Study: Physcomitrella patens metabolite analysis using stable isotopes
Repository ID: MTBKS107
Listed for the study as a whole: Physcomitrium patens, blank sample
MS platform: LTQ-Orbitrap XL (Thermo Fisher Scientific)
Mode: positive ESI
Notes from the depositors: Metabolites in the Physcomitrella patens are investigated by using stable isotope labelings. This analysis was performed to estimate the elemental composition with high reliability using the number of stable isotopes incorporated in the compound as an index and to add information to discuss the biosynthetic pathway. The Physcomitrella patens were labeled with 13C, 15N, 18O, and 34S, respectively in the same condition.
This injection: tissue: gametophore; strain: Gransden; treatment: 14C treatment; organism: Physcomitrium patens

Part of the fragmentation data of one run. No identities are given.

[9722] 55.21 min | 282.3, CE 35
+ (0-5%) at m/z 170.2	191.2.
++ (5-25%) at m/z 95.1	111.1	134.1	135.2	149.1	163.2	177.3	212.2	248.4	266.3.
+++ (25-100%) at m/z 247.3	265.2.

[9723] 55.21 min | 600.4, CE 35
++ (5-25%) at m/z 221.1	222.2	223.3	366.3	379.3	392.4	393.4	442.5	566.4.
+++ (25-100%) at m/z 508.5	509.4	510.4	583.4	584.5.

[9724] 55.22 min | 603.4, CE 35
++ (5-25%) at m/z 221.2	222.2	223.2	224.2	380.4	444.4	508.6	566.5	567.5.
+++ (25-100%) at m/z 509.6	510.4	511.4	584.4	585.4.

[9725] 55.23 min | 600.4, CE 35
+ (0-5%) at m/z 392.3	443.5.
++ (5-25%) at m/z 209.2	210.2	221.1	222.2	365.3	442.4	494.2	565.4	582.5.
+++ (25-100%) at m/z 508.2	509.4	583.5.

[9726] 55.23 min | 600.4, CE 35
++ (5-25%) at m/z 221.2	222.2	233.2	364.3	365.3	378.3	441.2	442.3	563.6	564.4.
+++ (25-100%) at m/z 507.3	508.5	581.4	582.5.

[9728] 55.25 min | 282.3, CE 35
++ (5-25%) at m/z 95.2	109.1	134.1	135.1	149.2	163.1	177.1	184.3	198.2	212.3	248.2	266.3.
+++ (25-100%) at m/z 247.2	265.3.

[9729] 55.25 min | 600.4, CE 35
++ (5-25%) at m/z 221.3	222.4	223.3	367.3	378.3	379.3	443.3	565.4	566.4.
+++ (25-100%) at m/z 508.5	509.4	510.4	583.4	584.3.

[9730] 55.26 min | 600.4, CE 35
++ (5-25%) at m/z 221.2	222.3	365.4	366.4	378.3	392.3	443.3	507.5	564.4	565.4.
+++ (25-100%) at m/z 508.4	509.3	582.4	583.5.

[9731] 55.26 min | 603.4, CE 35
++ (5-25%) at m/z 221.2	222.2	223.2	379.3	393.3	444.4	508.4	566.5	567.4.
+++ (25-100%) at m/z 509.4	510.4	511.4	584.4	585.4.

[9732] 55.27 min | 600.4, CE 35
+ (0-5%) at m/z 563.4.
++ (5-25%) at m/z 209.2	221.1	222.2	365.3	378.3	391.4	441.2	442.3	564.4	581.4.
+++ (25-100%) at m/z 507.4	508.3	582.5.

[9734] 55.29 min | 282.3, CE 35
+ (0-5%) at m/z 95.2	97.1	128.2.
++ (5-25%) at m/z 109.1	135.2	149.2	163.2	177.1	184.2	191.2	248.4	266.3.
+++ (25-100%) at m/z 247.2	265.2.

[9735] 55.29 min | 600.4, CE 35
++ (5-25%) at m/z 210.3	221.1	222.2	223.2	379.3	380.4	393.3	443.4	566.4.
+++ (25-100%) at m/z 508.5	509.4	510.4	583.4	584.4.

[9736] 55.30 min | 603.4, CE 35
++ (5-25%) at m/z 211.2	221.3	222.2	223.2	367.2	377.3	378.4	380.3	567.6	584.6.
+++ (25-100%) at m/z 509.6	510.4	511.4	585.4.

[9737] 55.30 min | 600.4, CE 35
++ (5-25%) at m/z 221.2	222.2	378.3	379.3	392.3	442.4	443.4	507.6	564.4	565.4.
+++ (25-100%) at m/z 508.4	509.4	582.4	583.4.

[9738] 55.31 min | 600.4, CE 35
++ (5-25%) at m/z 221.2	222.2	299.3	364.3	377.5	378.3	391.5	392.4	442.3	564.5.
+++ (25-100%) at m/z 507.5	508.3	581.5	582.4.

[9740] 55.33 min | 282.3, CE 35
+ (0-5%) at m/z 109.1	121.1.
++ (5-25%) at m/z 95.0	135.1	149.2	163.2	177.1	184.2	198.2	212.3	248.2	266.3.
+++ (25-100%) at m/z 247.3	265.2.

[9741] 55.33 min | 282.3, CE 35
+ (0-5%) at m/z 135.1	136.1	149.1	164.2	178.2	185.1	192.3	213.3	227.3.
++ (5-25%) at m/z 150.2.
+++ (25-100%) at m/z 248.2	266.3.

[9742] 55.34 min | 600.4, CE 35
++ (5-25%) at m/z 221.3	222.2	223.2	366.3	378.2	393.4	443.3	444.4	566.5.
+++ (25-100%) at m/z 508.5	509.4	510.3	583.4	584.4.

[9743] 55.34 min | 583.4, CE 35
+ (0-5%) at m/z 207.2	209.3	235.2	364.4	415.4	509.5.
++ (5-25%) at m/z 221.3	377.3	385.4	425.4	477.5	547.5.
+++ (25-100%) at m/z 491.3	565.5.

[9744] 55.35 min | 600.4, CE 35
++ (5-25%) at m/z 209.2	221.1	222.2	223.2	300.3	377.7	379.3	392.3	507.6	565.5.
+++ (25-100%) at m/z 508.4	509.3	582.4	583.5.

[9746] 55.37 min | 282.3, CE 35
+ (0-5%) at m/z 97.1	109.0	121.2.
++ (5-25%) at m/z 95.2	135.1	149.2	163.2	177.2	191.2	198.2	248.3	266.2.
+++ (25-100%) at m/z 247.2	265.3.

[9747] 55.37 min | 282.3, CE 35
+ (0-5%) at m/z 135.1	136.1	149.1	178.3	185.2	192.2	199.2	213.3	227.3.
++ (5-25%) at m/z 150.2	164.2	247.7.
+++ (25-100%) at m/z 248.3	266.2.

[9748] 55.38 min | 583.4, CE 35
+ (0-5%) at m/z 359.3	364.4	365.4	375.3	385.3	415.4	429.5	527.4.
++ (5-25%) at m/z 221.2	377.4	425.4	477.4.
+++ (25-100%) at m/z 491.4	565.3.

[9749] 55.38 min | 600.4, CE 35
++ (5-25%) at m/z 210.3	221.1	222.2	223.2	287.2	379.3	393.3	495.2	566.5.
+++ (25-100%) at m/z 508.3	509.4	510.3	583.7	584.4.

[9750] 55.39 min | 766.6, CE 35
+ (0-5%) at m/z 547.3	703.4	731.4	747.8	749.5.
++ (5-25%) at m/z 309.4	569.4	748.6.
+++ (25-100%) at m/z 587.5.

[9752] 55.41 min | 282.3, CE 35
+ (0-5%) at m/z 123.1	170.2.
++ (5-25%) at m/z 95.1	111.1	135.1	149.2	163.1	177.3	184.3	212.3	248.3	266.2.
+++ (25-100%) at m/z 247.2	265.2.

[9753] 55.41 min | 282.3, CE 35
+ (0-5%) at m/z 95.1	135.1	149.2	150.2	152.2	164.2	170.1	178.2	185.2	192.2	213.4.
++ (5-25%) at m/z 247.8.
+++ (25-100%) at m/z 248.4	266.1.

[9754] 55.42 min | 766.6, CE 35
+ (0-5%) at m/z 552.5	685.3	721.2	749.4.
++ (5-25%) at m/z 309.2	569.3	699.3	731.4	748.4.
+++ (25-100%) at m/z 587.5.

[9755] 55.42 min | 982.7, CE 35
++ (5-25%) at m/z 503.1	567.7	623.4	642.1	670.1	686.4	767.3	784.7	814.4	820.0	922.4	964.4.
+++ (25-100%) at m/z 337.4	641.4.

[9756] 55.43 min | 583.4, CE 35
+ (0-5%) at m/z 219.2	261.2	299.1	385.5	415.3	477.4	547.5.
++ (5-25%) at m/z 209.1	221.2	375.3	377.2	425.3.
+++ (25-100%) at m/z 491.3	565.3.

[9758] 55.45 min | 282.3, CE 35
+ (0-5%) at m/z 109.1	151.1	191.2.
++ (5-25%) at m/z 95.0	135.2	149.2	163.2	170.2	177.1	212.2	248.3	266.3.
+++ (25-100%) at m/z 247.3	265.2.

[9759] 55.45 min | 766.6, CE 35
+ (0-5%) at m/z 721.4	735.3	748.4.
++ (5-25%) at m/z 309.3	335.3	569.5	731.2	749.1.
+++ (25-100%) at m/z 587.5.

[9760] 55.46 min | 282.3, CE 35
+ (0-5%) at m/z 135.2	136.1	150.2	178.2	185.2	192.2	199.4	212.2	213.3.
++ (5-25%) at m/z 164.2.
+++ (25-100%) at m/z 248.3	266.2.

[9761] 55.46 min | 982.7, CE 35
++ (5-25%) at m/z 521.5	540.6	549.3	596.0	623.1	638.6	687.4	688.4	700.1	724.6	738.7	868.4.
+++ (25-100%) at m/z 337.2	641.4.

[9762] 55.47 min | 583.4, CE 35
+ (0-5%) at m/z 235.2	261.3	375.3	385.3	399.4	477.3	547.5.
++ (5-25%) at m/z 209.1	221.2	377.4	415.4	425.3.
+++ (25-100%) at m/z 491.4	565.4.

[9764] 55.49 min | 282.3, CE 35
+ (0-5%) at m/z 212.3.
++ (5-25%) at m/z 95.1	109.1	134.1	135.1	149.2	163.2	177.2	191.2	198.3	248.3	266.2.
+++ (25-100%) at m/z 247.2	265.2.

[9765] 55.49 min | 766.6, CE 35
+ (0-5%) at m/z 699.5	703.4	716.7	717.5.
++ (5-25%) at m/z 309.3	337.3	569.4	731.3	748.4	749.3.
+++ (25-100%) at m/z 587.4.

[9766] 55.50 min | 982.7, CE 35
++ (5-25%) at m/z 487.6	609.4	619.5	688.6	730.5	784.8	793.0	882.0	964.4.
+++ (25-100%) at m/z 337.4	641.6	687.5	702.3	785.5.

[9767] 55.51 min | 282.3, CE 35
+ (0-5%) at m/z 97.1	134.3	136.1	150.2	164.2	178.2	213.3.
++ (5-25%) at m/z 135.2.
+++ (25-100%) at m/z 248.3	266.2.

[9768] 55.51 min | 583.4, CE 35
+ (0-5%) at m/z 206.9	209.1	364.3	399.3	429.3	477.5.
++ (5-25%) at m/z 221.2	375.2	377.2	415.5	425.4	564.9.
+++ (25-100%) at m/z 491.3	565.5.

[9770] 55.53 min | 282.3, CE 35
++ (5-25%) at m/z 95.2	134.1	135.2	149.1	163.2	177.2	184.2	191.2	198.2	212.2	248.4	266.2.
+++ (25-100%) at m/z 247.3	265.2.

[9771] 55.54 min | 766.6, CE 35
+ (0-5%) at m/z 471.4	501.4	713.5	716.3	721.2.
++ (5-25%) at m/z 309.2	335.2	569.3	586.9	717.2	730.9	731.5	748.2.
+++ (25-100%) at m/z 587.6.

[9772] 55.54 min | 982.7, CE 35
++ (5-25%) at m/z 317.2	361.3	536.6	567.6	700.5	704.6	785.5	831.8	964.6.
+++ (25-100%) at m/z 337.5	623.4	641.6	702.3	768.0.

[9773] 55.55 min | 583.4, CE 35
+ (0-5%) at m/z 399.3	438.4	477.4.
++ (5-25%) at m/z 221.1	287.1	351.5	377.2	385.3	415.3	425.5	490.7	547.4.
+++ (25-100%) at m/z 491.5	565.3.

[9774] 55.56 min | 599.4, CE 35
+ (0-5%) at m/z 233.2	343.2	431.5	582.2.
++ (5-25%) at m/z 221.2	287.2	299.2	391.2	441.4	489.3	493.5	563.6.
+++ (25-100%) at m/z 507.3	581.3.

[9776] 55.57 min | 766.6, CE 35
+ (0-5%) at m/z 335.4.
++ (5-25%) at m/z 309.3	569.4	731.3.
+++ (25-100%) at m/z 587.4.

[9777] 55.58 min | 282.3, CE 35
+ (0-5%) at m/z 95.1	123.2	137.2	177.2	211.2	212.3.
++ (5-25%) at m/z 134.1	135.2	149.1	163.3	184.3	191.2.
+++ (25-100%) at m/z 247.3	265.2.

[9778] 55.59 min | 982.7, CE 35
++ (5-25%) at m/z 337.1	476.5	497.4	685.6	687.6	688.7	697.8	700.6	821.6	933.0	964.4.
+++ (25-100%) at m/z 641.4	701.6	893.8.

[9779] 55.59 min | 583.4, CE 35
+ (0-5%) at m/z 209.0	353.2	377.3	399.4	490.1	534.4	547.3.
++ (5-25%) at m/z 221.1	375.3	385.3	425.3	477.4.
+++ (25-100%) at m/z 491.4	565.4.

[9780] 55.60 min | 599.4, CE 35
++ (5-25%) at m/z 209.2	233.2	299.4	311.2	343.3	391.4	441.2	489.5	563.5	580.8	582.2.
+++ (25-100%) at m/z 221.2	507.4	581.4.

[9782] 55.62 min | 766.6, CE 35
+ (0-5%) at m/z 335.4.
++ (5-25%) at m/z 309.3	569.4	731.3.
+++ (25-100%) at m/z 587.4.

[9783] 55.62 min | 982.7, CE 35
++ (5-25%) at m/z 329.0	623.3	632.4	661.6	685.5	688.5	739.6	758.5	868.8	921.5	963.9	965.5.
+++ (25-100%) at m/z 337.3	641.4.

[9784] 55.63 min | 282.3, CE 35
+ (0-5%) at m/z 111.1	121.1	170.2	198.3.
++ (5-25%) at m/z 134.0	135.2	149.1	163.2	177.3	184.0	191.1	211.2.
+++ (25-100%) at m/z 247.3	265.2.

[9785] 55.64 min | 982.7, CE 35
++ (5-25%) at m/z 445.8	820.5.
+++ (25-100%) at m/z 337.5	404.3	559.7	641.6	669.6	686.5	687.2	700.4	701.5	702.5	829.6	937.4.

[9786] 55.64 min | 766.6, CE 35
++ (5-25%) at m/z 501.4	587.3	604.2	672.5	676.4	700.1	704.4	718.2	722.5	723.6	731.6	732.4	749.5.
+++ (25-100%) at m/z 588.5.

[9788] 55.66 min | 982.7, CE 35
+ (0-5%) at m/z 361.3	549.5.
++ (5-25%) at m/z 623.5	785.4.
+++ (25-100%) at m/z 337.2	641.4.

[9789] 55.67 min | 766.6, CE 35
+ (0-5%) at m/z 335.5	661.2	685.4	689.3	713.6	749.3.
++ (5-25%) at m/z 309.3	569.5	717.1	721.2	731.2	735.4	748.4.
+++ (25-100%) at m/z 587.5.

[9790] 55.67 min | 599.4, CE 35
++ (5-25%) at m/z 221.3	233.1	247.3	391.4	441.3	489.4	493.4	506.7	535.4	550.3	563.4	582.3.
+++ (25-100%) at m/z 507.4	581.3.

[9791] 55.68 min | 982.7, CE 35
++ (5-25%) at m/z 725.5.
+++ (25-100%) at m/z 335.1	615.3	623.7	641.6	642.5	688.0	690.1	700.3	701.4	702.6	703.8	786.6	857.2.

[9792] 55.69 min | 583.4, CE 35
+ (0-5%) at m/z 291.3	375.2	377.2	399.3.
++ (5-25%) at m/z 221.3	425.3	477.5	547.5.
+++ (25-100%) at m/z 491.4	565.4.
